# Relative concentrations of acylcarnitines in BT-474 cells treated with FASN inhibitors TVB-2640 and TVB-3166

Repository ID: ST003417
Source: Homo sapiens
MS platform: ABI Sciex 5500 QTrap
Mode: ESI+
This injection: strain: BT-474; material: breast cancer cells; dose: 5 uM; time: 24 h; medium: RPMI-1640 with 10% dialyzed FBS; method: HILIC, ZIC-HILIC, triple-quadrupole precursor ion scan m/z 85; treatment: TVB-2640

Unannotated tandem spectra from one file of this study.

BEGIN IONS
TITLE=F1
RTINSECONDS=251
203.97 983
204.27 999
204.95 63
205.28 68
END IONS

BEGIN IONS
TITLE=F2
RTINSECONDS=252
204.15 999
204.93 43
205.29 67
END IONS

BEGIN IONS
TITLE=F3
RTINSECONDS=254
204.19 999
204.90 52
205.22 70
205.67 32
END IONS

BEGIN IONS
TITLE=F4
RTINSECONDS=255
204.20 999
END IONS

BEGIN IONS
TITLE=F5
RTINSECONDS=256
204.00 942
204.24 999
204.96 71
205.26 124
248.10 21
248.40 25
262.00 39
END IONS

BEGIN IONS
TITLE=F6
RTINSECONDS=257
204.15 999
204.93 76
205.20 135
205.37 88
205.56 35
224.80 41
248.02 29
248.13 65
262.20 59
262.36 29
275.70 35
294.00 24
360.30 41
END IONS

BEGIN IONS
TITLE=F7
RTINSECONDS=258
188.70 21
192.87 53
193.30 32
196.30 21
201.30 21
204.02 999
204.30 924
204.96 117
205.24 74
205.36 96
206.40 32
208.50 21
210.30 32
211.20 64
216.34 32
225.20 32
248.09 85
248.35 106
249.00 32
262.17 64
296.00 32
302.30 32
END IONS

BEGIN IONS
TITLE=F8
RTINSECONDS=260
193.00 79
193.23 79
204.10 999
204.46 476
204.91 48
205.08 95
205.40 95
211.16 48
227.70 63
231.00 48
238.80 48
241.20 48
244.10 48
244.60 95
247.70 63
248.07 127
248.50 127
249.10 48
252.00 48
261.87 111
262.50 63
276.10 48
END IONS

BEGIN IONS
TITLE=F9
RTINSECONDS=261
187.90 71
189.40 71
192.80 95
193.21 71
194.40 71
202.50 71
204.12 999
204.66 95
204.90 95
205.30 190
210.16 119
211.10 71
211.40 95
218.40 119
228.60 71
247.93 143
248.16 214
249.20 95
263.00 71
272.30 71
276.50 71
302.50 71
END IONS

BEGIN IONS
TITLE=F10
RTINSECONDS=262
186.50 95
192.99 190
196.07 95
200.10 95
200.30 190
202.45 95
203.85 523
204.22 999
205.16 143
206.80 95
210.70 143
211.24 190
229.20 143
247.80 190
248.04 190
248.27 285
261.90 476
262.20 143
262.40 143
280.30 143
328.10 143
420.30 143
END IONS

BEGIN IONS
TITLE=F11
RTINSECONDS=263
192.80 217
193.20 174
193.87 87
200.00 87
200.20 87
203.84 261
204.20 999
204.90 130
205.23 174
210.30 174
212.80 174
228.20 174
229.40 174
237.00 130
247.70 130
248.19 174
249.30 130
261.84 130
262.40 174
286.40 130
317.30 130
429.70 174
END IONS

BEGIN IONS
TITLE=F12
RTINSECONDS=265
193.28 333
195.40 250
203.84 749
203.97 999
204.25 333
204.50 500
210.10 500
211.40 250
211.80 250
227.95 250
241.40 250
244.80 250
247.87 583
248.10 500
248.40 999
252.20 250
256.90 250
262.06 416
262.30 416
262.67 333
273.50 250
304.10 333
END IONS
